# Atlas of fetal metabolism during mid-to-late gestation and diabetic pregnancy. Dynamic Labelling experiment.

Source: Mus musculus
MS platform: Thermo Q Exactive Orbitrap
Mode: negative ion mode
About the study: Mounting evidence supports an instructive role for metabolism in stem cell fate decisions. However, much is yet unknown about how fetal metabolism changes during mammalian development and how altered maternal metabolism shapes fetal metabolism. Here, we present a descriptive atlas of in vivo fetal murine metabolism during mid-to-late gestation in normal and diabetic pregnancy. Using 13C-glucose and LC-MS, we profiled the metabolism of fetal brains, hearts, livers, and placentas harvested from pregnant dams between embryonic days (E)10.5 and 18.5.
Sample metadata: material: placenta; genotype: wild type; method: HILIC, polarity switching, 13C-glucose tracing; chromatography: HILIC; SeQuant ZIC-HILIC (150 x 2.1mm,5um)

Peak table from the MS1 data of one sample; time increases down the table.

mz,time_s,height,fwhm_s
303.0122,711,1.8e4,23
240.1425,711,1.7e4,227
260.1285,711,1.2e4,13
144.0654,711,1.1e4,43
291.0544,715,1.6e5,23
353.1772,715,1.4e5,13
203.0557,715,1.3e5,20
356.1851,715,1.2e5,23
115.9193,715,1.1e5,27
334.1410,715,1.0e5,20
146.0940,715,1.0e5,16
419.1488,715,1.0e5,16
287.0383,715,8.7e4,23
251.0617,715,8.4e4,20
143.0813,715,6.7e4,23
374.1332,715,6.7e4,23
181.0580,715,6.6e4,23
269.0724,715,6.5e4,20
433.1434,715,6.5e4,16
459.1414,715,5.7e4,16
205.0529,715,5.7e4,20
238.1268,715,4.9e4,240
427.0072,715,4.8e4,20
457.0188,715,4.7e4,20
236.1044,715,4.5e4,220
154.0609,715,4.4e4,69
223.0870,715,4.4e4,20
455.1260,715,3.8e4,13
229.0794,715,3.3e4,32
329.1588,715,3.3e4,23
141.0656,715,3.2e4,23
199.0687,715,3.0e4,20
379.0417,715,2.9e4,20
435.1227,715,2.9e4,13
246.0565,715,2.7e4,40
327.0481,715,2.7e4,13
408.9967,715,2.6e4,20
205.0763,715,2.4e4,16
345.0585,715,2.2e4,13
308.0983,715,2.2e4,16
173.0919,715,2.1e4,13
476.1437,715,2.1e4,13
292.0943,715,2.1e4,13
165.0631,715,2.0e4,16
263.0796,715,2.0e4,20
201.0637,715,1.9e4,13
180.0324,715,1.9e4,82
385.0154,715,1.9e4,13
226.1076,715,1.8e4,140
349.0302,715,1.7e4,16
475.1148,715,1.7e4,13
438.2958,715,1.7e4,16
281.0302,715,1.6e4,13
386.1810,715,1.6e4,129
296.0074,715,1.6e4,79
196.0639,715,1.4e4,36
261.0674,715,1.4e4,253
152.0010,715,1.4e4,227
128.0703,715,1.4e4,13
177.0908,715,1.3e4,23
227.0916,715,1.3e4,146
156.1017,715,1.2e4,194
103.0023,715,1.1e4,33
107.0350,715,1.1e4,23
430.8721,715,9.2e3,63
357.0258,718,8.8e4,26
307.0282,718,4.7e4,23
267.0359,718,3.7e4,20
448.9892,718,3.6e4,23
440.1048,718,3.5e4,26
225.0823,718,2.8e4,16
379.0291,718,2.7e4,26
525.1125,718,2.7e4,16
301.0648,718,2.6e4,20
170.0810,718,2.5e4,236
363.0265,718,2.5e4,20
365.0151,718,2.2e4,23
479.0003,718,2.1e4,16
127.0499,718,2.1e4,370
477.1070,718,1.9e4,13
94.9761,718,1.9e4,283
187.0601,718,1.8e4,236
466.9998,718,1.8e4,16
241.0853,718,1.8e4,26
504.9843,718,1.6e4,13
175.0600,718,1.6e4,119
255.0390,718,1.5e4,194
263.0674,718,1.5e4,23
269.1025,718,1.4e4,179
152.0704,718,1.4e4,330
343.0041,718,1.4e4,20
560.9492,718,1.3e4,20
164.0341,718,1.2e4,53
262.1443,718,1.1e4,144
242.1753,718,1.0e4,53
327.0307,721,4.6e4,26
372.9996,721,3.8e4,26
337.1848,721,3.8e4,33
194.0899,721,3.8e4,33
488.9815,721,2.3e4,26
132.9221,721,2.0e4,310
480.0973,721,1.7e4,20
125.8989,721,1.5e4,100
417.1787,721,1.4e4,30
235.1807,721,1.1e4,13
172.0967,721,1.0e4,23
183.1015,721,1.0e4,16
210.0847,725,2.8e4,26
397.0182,725,2.6e4,29
412.9922,725,1.4e4,20
393.0023,725,1.2e4,20
297.9165,728,2.4e4,236
136.9350,728,2.1e4,204
299.9125,728,1.4e4,233
154.9518,728,1.1e4,26
109.0281,728,1.0e4,26
234.9206,731,5.6e4,194
77.9682,731,2.6e4,918
167.9432,731,1.4e4,164
178.9018,731,1.4e4,127
194.9135,731,1.4e4,56
240.8699,731,1.2e4,73
117.9273,734,1.6e5,176
363.1728,734,1.7e4,16
172.9489,734,1.7e4,151
127.9468,734,1.5e4,214
133.9904,734,1.2e4,220
174.9535,737,1.6e5,201
341.1908,737,1.4e5,20
231.0620,737,2.2e4,16
257.0860,737,1.4e4,13
172.9628,737,1.2e4,26
228.0691,737,1.1e4,71
116.9229,737,9.2e3,13
116.0784,737,8.7e3,20
301.0498,741,1.6e5,23
156.0765,741,1.4e5,20
293.0626,741,1.3e5,20
384.1912,741,1.2e5,20
391.1790,741,1.1e5,16
362.1470,741,9.0e4,20
211.0593,741,6.8e4,20
174.1006,741,6.1e4,20
341.0421,741,5.7e4,23
279.0679,741,5.2e4,20
317.0237,741,5.2e4,20
315.0443,741,5.1e4,20
384.1288,741,5.1e4,20
413.1608,741,5.0e4,13
347.2148,741,4.7e4,13
284.0709,741,4.0e4,20
485.0247,741,3.3e4,20
337.0261,741,3.1e4,23
365.1906,741,3.1e4,20
194.0327,741,2.8e4,13
455.0136,741,2.6e4,20
407.0477,741,2.6e4,20
310.9135,741,2.5e4,164
388.8907,741,2.4e4,80
271.0808,741,2.3e4,13
385.0322,741,2.2e4,13
96.9835,741,2.0e4,957
476.9953,741,2.0e4,17
424.1215,741,2.0e4,20
166.0604,741,1.9e4,26
377.0362,741,1.8e4,13
489.1558,741,1.8e4,13
357.0161,741,1.8e4,17
244.0782,741,1.7e4,13
516.9875,741,1.6e4,13
295.0419,741,1.4e4,13
510.8745,741,1.4e4,141
154.9395,741,1.2e4,144
367.0214,741,1.2e4,17
149.0595,741,1.1e4,168
229.0710,741,1.1e4,103
119.0336,741,1.0e4,23
393.0215,741,1.0e4,13
163.0605,741,8.3e3,20
156.9429,744,1.0e5,197
233.9233,744,8.0e4,197
251.0520,744,3.6e4,20
407.0140,744,3.2e4,23
284.0234,744,1.3e4,23
351.8592,744,1.3e4,80
138.9862,744,1.1e4,36
125.0231,744,1.1e4,30
173.9562,748,2.3e5,201
155.9456,748,1.6e5,204
172.9640,748,1.6e4,63
154.9518,748,1.3e4,137
141.0544,748,1.1e4,148
292.8908,751,1.1e5,144
253.0857,751,1.3e4,187
116.9321,751,1.0e4,43
243.0866,751,9.4e3,20
350.8595,754,4.8e4,87
126.0547,754,2.3e4,170
240.0505,758,1.9e5,16
406.9012,758,1.5e5,223
